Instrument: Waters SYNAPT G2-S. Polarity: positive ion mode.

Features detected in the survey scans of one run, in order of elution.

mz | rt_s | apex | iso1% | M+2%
142.956 | 142 | 2.0e2 | - | -
181.928 | 142 | 1.7e2 | - | -
187.122 | 142 | 1.5e2 | - | -
230.888 | 142 | 2.9e2 | - | -
209.924 | 142 | 2.3e2 | - | -
236.935 | 142 | 1.3e2 | - | -
170.973 | 143 | 4.3e2 | - | -
201.885 | 143 | 1.6e2 | - | -
209.978 | 143 | 1.1e2 | - | -
293.110 | 143 | 1.1e2 | - | -
182.958 | 144 | 2.6e2 | - | -
140.997 | 144 | 2.2e2 | - | -
250.954 | 144 | 1.4e2 | - | -
145.030 | 144 | 9.8e1 | - | -
383.263 | 144 | 9.2e1 | - | -
145.948 | 144 | 7.2e1 | - | -
161.090 | 145 | 2.6e2 | - | -
429.251 | 145 | 1.7e2 | - | -
181.981 | 145 | 8.6e1 | - | -
139.956 | 145 | 8.4e1 | - | -
183.108 | 145 | 3.8e2 | - | -
195.909 | 145 | 3.2e2 | - | -
184.990 | 145 | 3.1e2 | - | -
172.128 | 145 | 2.0e2 | - | -
173.927 | 145 | 1.2e2 | - | -
207.983 | 145 | 1.2e2 | - | -
186.897 | 145 | 8.4e1 | - | -
258.884 | 145 | 8.0e1 | - | -
219.933 | 146 | 1.7e2 | - | -
174.145 | 146 | 1.6e2 | - | -
317.052 | 146 | 1.6e2 | - | -
92.993 | 146 | 1.1e2 | - | -
284.236 | 146 | 1.0e2 | - | -
218.864 | 146 | 8.4e1 | - | -
195.999 | 146 | 6.8e1 | - | -
301.077 | 146 | 2.9e2 | - | -
110.003 | 146 | 1.7e2 | - | -
98.979 | 146 | 1.3e2 | - | -
181.104 | 147 | 2.0e2 | - | -
120.005 | 147 | 2.0e2 | - | -
192.143 | 147 | 1.3e2 | - | -
193.927 | 147 | 2.7e2 | - | -
161.007 | 147 | 2.6e2 | - | -
268.914 | 147 | 2.2e2 | - | -
95.966 | 147 | 2.0e2 | - | -
191.914 | 147 | 1.9e2 | - | -
177.943 | 147 | 1.5e2 | - | -
199.146 | 147 | 1.5e2 | - | -
197.127 | 147 | 1.4e2 | - | -
112.951 | 147 | 1.1e2 | - | -
202.892 | 147 | 8.7e1 | - | -
184.880 | 148 | 1.9e2 | - | -
138.967 | 148 | 1.8e2 | - | -
222.957 | 148 | 1.7e2 | - | -
157.998 | 148 | 1.5e2 | - | -
296.907 | 148 | 1.1e2 | - | -
179.912 | 148 | 9.0e1 | - | -
195.118 | 148 | 7.7e1 | - | -
194.003 | 148 | 6.5e1 | - | -
100.950 | 149 | 2.5e2 | - | -
140.958 | 149 | 1.6e2 | - | -
86.011 | 149 | 1.6e2 | - | -
143.953 | 149 | 1.5e2 | - | -
170.092 | 149 | 1.2e2 | - | -
281.102 | 149 | 1.1e2 | - | -
86.946 | 149 | 9.3e1 | - | -
99.963 | 149 | 2.0e2 | - | -
414.279 | 149 | 9.4e1 | - | -
139.983 | 150 | 3.8e2 | - | -
131.924 | 150 | 3.0e2 | - | -
149.018 | 150 | 2.7e2 | - | -
130.003 | 150 | 1.7e2 | - | -
140.994 | 150 | 1.5e2 | - | -
162.932 | 150 | 1.4e2 | - | -
208.939 | 150 | 1.1e2 | - | -
101.957 | 150 | 1.0e2 | - | -
182.130 | 150 | 7.4e1 | - | -
111.962 | 153 | 2.3e2 | - | -
209.979 | 153 | 1.4e2 | - | -
116.924 | 153 | 9.6e1 | - | -
179.104 | 153 | 8.5e1 | - | -
173.077 | 154 | 1.8e2 | - | -
124.949 | 154 | 1.2e2 | - | -
199.143 | 154 | 1.2e2 | - | -
100.925 | 154 | 2.6e2 | - | -
138.983 | 154 | 1.5e2 | - | -
105.027 | 154 | 1.4e2 | - | -
126.981 | 155 | 2.0e2 | - | -
192.945 | 155 | 1.8e2 | - | -
93.968 | 155 | 1.2e2 | - | -
156.072 | 155 | 1.2e2 | - | -
122.054 | 155 | 1.2e2 | - | -
181.930 | 155 | 2.8e2 | - | -
190.931 | 155 | 2.4e2 | - | -
204.114 | 155 | 2.2e2 | - | -
126.966 | 155 | 2.2e2 | - | -
429.248 | 155 | 1.7e2 | - | -
207.983 | 155 | 1.6e2 | - | -
281.052 | 155 | 1.4e2 | - | -
112.964 | 155 | 1.2e2 | - | -
